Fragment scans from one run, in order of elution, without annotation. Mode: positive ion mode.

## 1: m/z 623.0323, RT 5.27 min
```
269.9384 [4],
287.9467 [4],
289.9432 [7],
291.9374 [5],
309.9544 [4],
331.9549 [12],
351.9608 [9],
353.9556 [4],
373.9668 [4],
393.9718 [24],
395.9672 [4],
413.9771 [13],
415.9718 [15],
455.9866 [18],
457.9850 [6],
475.9935 [25],
477.9898 [41],
478.9886 [6],
540.0061 [100],
541.0110 [9],
558.0172 [37],
559.0209 [4],
623.0320 [92]
```

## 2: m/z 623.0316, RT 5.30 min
```
287.9487 [5],
289.9437 [5],
331.9557 [8],
351.9601 [7],
353.9559 [5],
393.9710 [20],
413.9763 [13],
415.9740 [12],
455.9890 [20],
457.9842 [6],
475.9945 [21],
477.9907 [38],
540.0067 [92],
541.0079 [9],
558.0173 [34],
623.0334 [100]
```

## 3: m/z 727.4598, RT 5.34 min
```
133.0891 [1],
385.1814 [3],
386.1823 [1],
665.6415 [1],
724.5007 [1],
727.4607 [100]
```

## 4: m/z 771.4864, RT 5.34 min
```
87.0454 [2],
107.9719 [2],
292.2367 [2],
371.1615 [2],
385.1736 [2],
433.1861 [1],
519.2592 [2],
545.1641 [1],
771.4856 [100]
```

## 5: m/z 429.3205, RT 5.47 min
```
261.1311 [1],
324.3282 [14],
325.3318 [4],
429.3198 [100]
```

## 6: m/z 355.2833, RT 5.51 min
```
137.0900 [3],
139.0222 [12],
145.1059 [3],
153.0357 [4],
162.1000 [4],
179.0562 [7],
195.0836 [16],
315.1429 [4],
343.1750 [21],
344.1796 [5],
353.1613 [13],
355.2814 [100]
```

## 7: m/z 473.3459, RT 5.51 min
```
91.0620 [2],
251.0473 [8],
307.1109 [9],
363.1736 [10],
364.1795 [2],
471.2303 [3],
473.3461 [100]
```

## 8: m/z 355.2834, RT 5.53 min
```
139.0239 [5],
153.0432 [2],
179.0543 [4],
195.0820 [5],
343.1729 [17],
353.1590 [13],
355.2835 [100]
```

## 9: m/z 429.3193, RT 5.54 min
```
140.0694 [1],
155.0822 [1],
176.0654 [2],
324.3273 [18],
325.3303 [8],
326.3371 [1],
343.2154 [2],
429.3190 [100]
```

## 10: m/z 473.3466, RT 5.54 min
```
251.0483 [14],
261.1103 [3],
277.1732 [3],
307.1124 [13],
363.1697 [17],
419.2331 [5],
473.3448 [100]
```

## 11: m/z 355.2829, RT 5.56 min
```
85.0443 [2],
136.1194 [2],
343.1787 [3],
353.1597 [18],
355.2838 [100]
```

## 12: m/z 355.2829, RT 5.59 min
```
93.0710 [2],
179.0508 [3],
324.3251 [7],
340.3524 [2],
343.1733 [7],
353.1606 [10],
353.2687 [3],
355.2833 [100]
```

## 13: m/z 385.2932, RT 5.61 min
```
119.0861 [4],
324.3211 [11],
328.2780 [4],
338.3445 [4],
383.1192 [4],
385.2936 [100]
```

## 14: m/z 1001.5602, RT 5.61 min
```
105.0710 [2],
277.9218 [3],
519.2654 [2],
914.5029 [4],
1001.5590 [100]
```

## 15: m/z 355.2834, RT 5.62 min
```
113.0763 [3],
324.3259 [7],
325.3278 [4],
340.3655 [3],
343.1747 [6],
353.1572 [14],
355.2827 [100]
```

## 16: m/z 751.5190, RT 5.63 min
```
89.0567 [1],
107.9679 [3],
519.2675 [2],
663.4780 [3],
751.5180 [100]
```

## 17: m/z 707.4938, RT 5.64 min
```
104.9924 [1],
107.9689 [1],
133.0869 [1],
209.0812 [1],
331.2237 [2],
337.1098 [1],
365.1397 [1],
425.2287 [1],
707.4922 [100]
```

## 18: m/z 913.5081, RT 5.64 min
```
133.0873 [3],
331.2243 [3],
519.2590 [4],
685.4098 [2],
826.4461 [2],
911.6490 [2],
913.5069 [100]
```

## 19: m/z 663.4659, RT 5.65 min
```
133.0867 [1],
519.2566 [1],
663.4656 [100]
```

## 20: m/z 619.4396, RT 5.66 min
```
125.9911 [1],
287.9498 [1],
289.9448 [2],
291.9391 [1],
311.9476 [1],
331.2238 [2],
331.9539 [2],
351.9597 [2],
352.9413 [1],
353.9558 [2],
371.9690 [1],
373.9659 [1],
391.9755 [1],
393.9714 [5],
395.9660 [1],
411.9796 [1],
413.9751 [4],
414.9741 [1],
415.9738 [4],
455.9876 [6],
457.9810 [2],
475.9944 [6],
477.9876 [11],
478.9928 [1],
540.0057 [29],
541.0040 [2],
558.0160 [10],
619.4393 [100]
```

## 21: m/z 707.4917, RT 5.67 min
```
233.0772 [3],
331.2231 [9],
332.2352 [2],
619.4448 [3],
707.4910 [100]
```

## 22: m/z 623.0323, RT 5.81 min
```
291.9404 [4],
331.9553 [10],
351.9608 [7],
353.9571 [4],
393.9715 [16],
413.9752 [12],
415.9731 [11],
455.9884 [15],
457.9828 [5],
475.9924 [19],
477.9905 [36],
478.9925 [4],
540.0071 [98],
541.0097 [9],
558.0160 [31],
619.4411 [8],
620.4420 [12],
621.4460 [5],
623.0323 [100]
```

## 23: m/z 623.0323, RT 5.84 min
```
331.9550 [9],
351.9622 [7],
353.9573 [5],
393.9707 [14],
413.9793 [12],
415.9734 [13],
455.9878 [17],
475.9956 [14],
477.9888 [35],
540.0065 [86],
541.0127 [12],
558.0167 [34],
559.0215 [4],
620.4449 [6],
623.0331 [100]
```

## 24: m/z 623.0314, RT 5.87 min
```
289.9447 [6],
329.9620 [4],
331.9542 [9],
351.9620 [8],
353.9545 [5],
373.9657 [4],
393.9732 [16],
395.9669 [4],
413.9764 [11],
415.9730 [14],
455.9873 [14],
457.9834 [6],
475.9949 [23],
477.9915 [36],
540.0068 [93],
541.0093 [12],
558.0162 [35],
623.0319 [100]
```

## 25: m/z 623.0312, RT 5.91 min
```
289.9432 [6],
331.9561 [7],
351.9592 [5],
353.9587 [4],
393.9705 [17],
413.9781 [9],
415.9724 [11],
455.9889 [14],
457.9871 [5],
475.9943 [15],
477.9896 [37],
478.9865 [4],
540.0073 [89],
541.0105 [9],
558.0162 [33],
623.0328 [100]
```

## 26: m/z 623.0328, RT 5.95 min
```
289.9430 [5],
331.9570 [9],
351.9612 [6],
393.9707 [15],
413.9760 [12],
415.9743 [13],
455.9876 [14],
457.9814 [6],
475.9934 [20],
477.9886 [34],
478.9918 [4],
540.0057 [92],
541.0103 [8],
558.0173 [37],
559.0228 [4],
623.0331 [100]
```

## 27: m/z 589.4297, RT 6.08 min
```
107.9678 [9],
250.9084 [6],
419.1872 [6],
519.2635 [7],
558.0207 [6],
587.5591 [15],
589.4274 [100]
```

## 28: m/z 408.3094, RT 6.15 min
```
81.0197 [12],
94.0265 [11],
122.0589 [8],
150.0907 [11],
164.1046 [9],
178.1203 [30],
192.1358 [9],
206.1521 [20],
220.1631 [8],
236.1655 [7],
248.1625 [10],
250.1787 [100],
266.1723 [26],
278.2076 [5],
295.1486 [5]
```

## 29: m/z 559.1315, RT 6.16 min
```
148.0655 [3],
175.1194 [7],
176.0719 [4],
223.0637 [7],
224.0645 [7],
225.0502 [7],
226.0429 [8],
226.0669 [3],
285.0099 [3],
286.0053 [3],
287.0225 [4],
288.0101 [3],
295.1518 [3],
299.0655 [4],
300.0737 [4],
301.0600 [14],
301.2111 [21],
355.0705 [3],
356.0739 [5],
357.0672 [9],
358.0651 [6],
373.1044 [3],
497.3095 [3],
557.3943 [3],
559.1323 [100]
```

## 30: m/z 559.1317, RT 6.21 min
```
107.9655 [17],
173.0787 [11],
175.1214 [24],
184.8917 [11],
211.0905 [11],
250.1765 [12],
299.0641 [26],
301.0570 [12],
301.2064 [10],
311.3065 [11],
356.0801 [13],
559.1321 [100]
```

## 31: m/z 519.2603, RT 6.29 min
```
80.9502 [4],
86.0976 [6],
107.9682 [10],
123.0453 [4],
132.1015 [5],
195.0986 [4],
299.0652 [4],
516.3957 [5],
517.3723 [9],
519.2612 [100]
```

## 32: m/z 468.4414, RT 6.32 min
```
84.0801 [4],
85.0664 [4],
95.0877 [4],
102.0911 [11],
107.9674 [7],
109.1023 [3],
123.1167 [6],
184.1679 [5],
311.2966 [51],
312.2983 [9],
328.3221 [15],
329.3181 [3],
368.3537 [100],
369.3604 [33],
412.3815 [5],
413.3951 [3],
468.4407 [46]
```

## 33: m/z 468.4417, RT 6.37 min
```
102.0929 [11],
104.9932 [2],
107.9669 [4],
123.1194 [3],
237.1109 [2],
267.2712 [3],
311.2944 [56],
312.2993 [13],
328.3215 [16],
329.3342 [3],
368.3524 [100],
369.3585 [28],
370.3633 [3],
412.3987 [2],
468.4410 [37]
```

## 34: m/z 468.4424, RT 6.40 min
```
85.0656 [3],
102.0915 [11],
107.9674 [7],
123.0643 [3],
123.1189 [5],
194.0813 [3],
267.2702 [3],
293.2993 [3],
311.2947 [55],
312.2990 [11],
328.3234 [16],
329.3249 [4],
368.3523 [100],
369.3583 [33],
371.3659 [3],
412.3729 [4],
468.4406 [39]
```

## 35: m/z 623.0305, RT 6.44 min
```
287.9496 [4],
289.9442 [8],
291.9410 [4],
331.9557 [8],
351.9608 [4],
371.9688 [4],
373.9610 [4],
393.9705 [14],
413.9757 [15],
415.9734 [14],
455.9894 [15],
457.9838 [5],
475.9919 [23],
477.9915 [38],
478.9826 [5],
540.0056 [92],
541.0095 [11],
558.0167 [36],
623.0330 [100]
```

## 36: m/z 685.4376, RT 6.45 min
```
120.9706 [4],
164.0097 [4],
238.0794 [4],
269.8687 [5],
519.2695 [5],
520.2639 [4],
622.0338 [6],
685.4348 [100]
```

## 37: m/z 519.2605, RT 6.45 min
```
107.9662 [11],
401.2295 [4],
517.3802 [4],
519.2595 [100]
```

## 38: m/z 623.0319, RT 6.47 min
```
287.9492 [4],
289.9441 [7],
291.9413 [4],
331.9540 [10],
351.9608 [6],
353.9600 [5],
393.9713 [18],
413.9751 [10],
415.9720 [9],
455.9877 [15],
457.9861 [6],
475.9984 [22],
477.9912 [32],
478.9896 [4],
540.0070 [90],
541.0079 [10],
558.0129 [26],
623.0327 [100]
```

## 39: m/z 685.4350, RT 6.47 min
```
162.9073 [4],
176.0728 [5],
184.8924 [5],
197.0778 [5],
519.2756 [4],
523.4745 [4],
622.0214 [6],
685.4336 [100]
```

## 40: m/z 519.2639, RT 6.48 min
```
107.9680 [9],
156.9499 [5],
176.0699 [6],
184.8914 [5],
519.2609 [100]
```

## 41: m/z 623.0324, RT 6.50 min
```
287.9475 [5],
289.9444 [8],
331.9529 [11],
333.9505 [5],
351.9623 [8],
393.9705 [16],
413.9788 [16],
415.9727 [12],
455.9874 [16],
457.9849 [6],
475.9933 [16],
477.9883 [34],
540.0057 [90],
541.0095 [7],
558.0173 [32],
623.0312 [100]
```

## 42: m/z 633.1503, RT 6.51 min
```
107.9661 [2],
168.0595 [2],
176.0698 [2],
223.0646 [11],
224.0648 [4],
225.0611 [6],
227.0388 [3],
285.0123 [3],
286.0142 [2],
287.0095 [7],
299.0621 [6],
300.0678 [5],
301.0587 [10],
302.0579 [2],
319.2254 [2],
355.0711 [7],
356.0712 [4],
357.0690 [15],
358.0746 [7],
359.0291 [2],
359.0673 [4],
361.0213 [4],
371.1028 [2],
373.1025 [6],
374.0933 [2],
565.9276 [2],
631.4789 [5],
633.1489 [100]
```

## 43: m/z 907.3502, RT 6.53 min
```
247.1673 [1],
515.2057 [1],
768.2913 [1],
886.3685 [1],
887.3776 [2],
907.3488 [100]
```

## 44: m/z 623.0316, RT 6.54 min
```
289.9450 [5],
331.9563 [7],
351.9583 [6],
353.9563 [4],
393.9727 [14],
413.9780 [9],
415.9744 [11],
455.9889 [13],
457.9843 [5],
475.9905 [18],
477.9903 [29],
540.0062 [80],
541.0131 [7],
558.0161 [28],
559.0192 [4],
620.4143 [6],
623.0323 [100]
```

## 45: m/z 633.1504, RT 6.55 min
```
193.0890 [5],
209.0772 [6],
223.0635 [22],
224.0721 [6],
225.0425 [7],
226.0388 [6],
283.0523 [7],
285.0069 [8],
287.0047 [14],
299.0608 [11],
300.0644 [7],
301.0624 [15],
329.2454 [8],
355.0709 [15],
356.0705 [17],
357.0700 [22],
360.0313 [10],
361.0272 [6],
362.0376 [7],
371.1039 [6],
373.1111 [7],
531.4430 [5],
561.9187 [6],
631.4827 [12],
633.1529 [100]
```

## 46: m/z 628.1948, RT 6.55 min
```
73.0481 [11],
91.0571 [10],
149.0462 [7],
167.0573 [10],
223.0647 [48],
224.0624 [9],
225.0456 [28],
226.0398 [6],
239.0929 [6],
281.0520 [10],
285.0110 [57],
286.0084 [8],
297.0874 [10],
299.0603 [56],
300.0638 [22],
303.0169 [6],
341.0213 [10],
355.0727 [100],
356.0726 [34],
357.0652 [16],
358.0642 [6],
359.0302 [31],
360.0295 [22],
361.0282 [10],
371.1034 [27],
373.0857 [6],
429.0837 [9],
625.0347 [10]
```

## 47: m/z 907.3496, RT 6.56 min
```
247.1667 [1],
515.1949 [1],
768.2918 [1],
808.3221 [1],
886.3686 [1],
887.3753 [1],
907.3494 [100]
```

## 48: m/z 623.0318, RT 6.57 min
```
289.9429 [7],
331.9546 [7],
351.9602 [8],
353.9558 [6],
393.9708 [15],
395.9662 [4],
413.9749 [15],
415.9708 [9],
455.9897 [16],
457.9819 [6],
475.9942 [17],
477.9886 [32],
540.0053 [81],
541.0081 [7],
558.0172 [32],
559.0182 [4],
620.4109 [16],
620.9129 [13],
621.4088 [5],
623.0314 [100]
```

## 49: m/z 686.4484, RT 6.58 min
```
133.0870 [6],
144.0786 [3],
164.0074 [2],
271.1204 [2],
371.1121 [2],
642.9195 [2],
643.4269 [3],
683.4354 [3],
686.4463 [100]
```

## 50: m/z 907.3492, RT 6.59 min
```
119.0861 [1],
247.1663 [1],
515.1928 [1],
769.2968 [1],
808.3261 [1],
886.3675 [1],
887.3682 [1],
907.3489 [100]
```

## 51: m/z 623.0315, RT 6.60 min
```
289.9438 [4],
331.9560 [5],
351.9579 [5],
353.9537 [4],
393.9713 [14],
413.9745 [8],
415.9710 [9],
455.9871 [11],
475.9932 [16],
477.9887 [33],
540.0062 [81],
541.0092 [8],
558.0142 [30],
620.4129 [50],
620.9133 [40],
621.4160 [12],
623.0311 [100]
```

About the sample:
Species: Bacteroides vulgatus
Mass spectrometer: impact HD
Extract: methanol-water (1:1)
Medium: diluted BHI
Strain: ATCC 8482
Time: 48 h
Setting: anaerobic
Material: bacterial culture
Treatment: reference chemical compound mix
Dataset: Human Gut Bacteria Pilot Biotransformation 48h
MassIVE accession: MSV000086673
